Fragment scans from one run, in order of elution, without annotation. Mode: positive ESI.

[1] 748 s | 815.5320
#Ion m/z	rel_int
158.9611	721
173.0750	442
175.9563	426
201.0521	393
226.9532	999
243.9412	360
263.1686	418
298.9213	434
301.1917	426
339.1091	410
355.0727	368
364.0802	368
500.3255	360
534.2703	418
535.2734	450
593.8557	410
637.4948	393
746.5786	385
746.9647	393
811.4738	508
813.5852	712
813.6804	368

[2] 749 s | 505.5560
#Ion m/z	rel_int
130.1198	202
165.0124	156
191.0349	195
221.1405	150
254.2808	345
256.2639	999
282.3185	150
284.2953	364
285.2955	289
312.3308	146
320.8516	159
327.2048	159
371.1607	169
390.8448	172
421.2315	163
437.2274	316
438.2333	146
459.2198	153
466.5318	146
468.3345	146
503.2845	218
503.4372	189

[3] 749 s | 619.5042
#Ion m/z	rel_int
193.0288	108
197.9760	118
207.1009	100
225.1059	108
226.9507	118
234.1280	96
235.1299	999
236.1345	96
237.1339	94
278.2140	100
290.9637	94
291.1931	235
293.2107	128
371.2292	100
393.2152	108
435.1913	110
475.4182	190
548.4362	116
573.4947	118
582.4342	96
617.3743	290
617.4598	190

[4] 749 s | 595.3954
#Ion m/z	rel_int
110.0356	256
122.0956	311
153.0906	231
158.9620	271
164.0603	256
184.8882	226
226.9519	447
271.1389	241
310.2452	226
337.0401	261
362.9236	347
456.8359	286
493.5534	251
505.4105	226
525.2840	999
526.3551	231
530.5160	447
547.3292	281
592.5878	251
592.6556	331
593.4680	241
593.5117	241

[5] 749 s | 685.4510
#Ion m/z	rel_int
122.0952	99
153.0857	92
158.9632	208
173.0820	111
255.2125	92
294.9284	97
303.1011	97
305.2147	88
311.2906	138
437.2445	90
445.2498	129
613.3366	90
621.8519	97
651.3893	107
651.6281	97
665.4933	92
681.4875	90
681.5239	92
682.4176	113
683.4311	999
683.4977	113
683.8065	95

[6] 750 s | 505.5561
#Ion m/z	rel_int
90.9798	190
108.0799	186
154.9453	166
163.1463	159
164.0474	159
226.2597	176
226.9477	210
227.2606	173
232.9712	152
254.2818	210
256.2243	213
256.2648	379
277.2057	163
284.2930	999
323.2174	166
371.1561	159
437.2399	322
441.2970	173
503.2069	173
503.2857	274
503.3246	210
503.3899	251

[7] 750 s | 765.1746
#Ion m/z	rel_int
158.9624	335
159.9367	241
226.9505	999
227.0147	261
235.1856	246
247.1979	236
252.8746	251
301.0603	320
323.1475	241
329.2091	256
356.0721	438
362.9184	423
371.1076	517
372.0950	379
430.9116	345
498.8971	369
509.5435	285
511.2834	271
746.7050	236
749.5161	295
763.5382	403
763.5922	389

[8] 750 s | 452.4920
#Ion m/z	rel_int
142.1276	528
209.1273	450
228.2324	999
230.2343	253
231.0776	331
231.1986	310
232.9904	415
241.2641	310
265.9736	479
276.1761	260
289.1063	260
315.2176	310
316.1581	295
317.9050	267
384.2044	253
385.1683	317
385.1809	303
386.8615	253
449.3843	260
450.2393	274
450.3860	295
450.7757	373

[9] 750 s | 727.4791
#Ion m/z	rel_int
158.9617	591
184.8853	530
219.0648	312
226.9518	353
265.9590	306
283.1147	312
351.0809	346
355.1833	346
365.3096	333
387.2843	306
413.3310	319
417.2421	306
420.8800	476
453.8722	489
466.5376	312
541.4551	312
657.8655	340
660.7902	360
685.4330	999
686.4349	945
687.4379	333
725.4413	455

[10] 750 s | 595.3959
#Ion m/z	rel_int
115.9604	548
122.0977	383
212.1136	338
215.1415	360
230.1075	353
251.2057	360
252.8746	353
347.1544	338
362.9263	511
447.2504	338
492.5556	330
493.5580	353
520.5723	398
525.2912	999
526.2852	353
547.2496	443
566.8869	330
570.2465	376
592.9992	345
593.3281	338
593.5016	360
593.5331	353

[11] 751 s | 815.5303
#Ion m/z	rel_int
122.0999	393
150.1305	459
151.1294	401
162.1033	418
165.0174	385
207.0576	508
226.0443	401
226.9493	999
253.0804	491
265.9639	491
268.9483	360
309.2363	409
362.9124	393
427.2401	393
514.8760	385
521.3763	393
534.2628	368
535.2654	524
545.2775	401
683.4496	729
811.5857	631
813.5787	467

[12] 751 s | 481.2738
#Ion m/z	rel_int
158.9675	77
226.9579	45
243.9424	52
254.2878	54
259.0612	63
313.0989	45
380.2111	54
408.3578	49
411.2746	49
413.3423	48
414.3383	56
441.3085	143
443.3231	50
452.5258	51
464.5273	89
477.2997	61
478.3045	60
479.2190	50
479.2698	73
479.3540	49
479.5501	46
481.2717	999

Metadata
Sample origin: Cyanobacteria
MS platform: maXis
Preparation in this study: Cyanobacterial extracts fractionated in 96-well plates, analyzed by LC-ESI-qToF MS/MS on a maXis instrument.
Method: LC-ESI-qToF MS/MS, maXis
Title: Cyanobacteria
Repository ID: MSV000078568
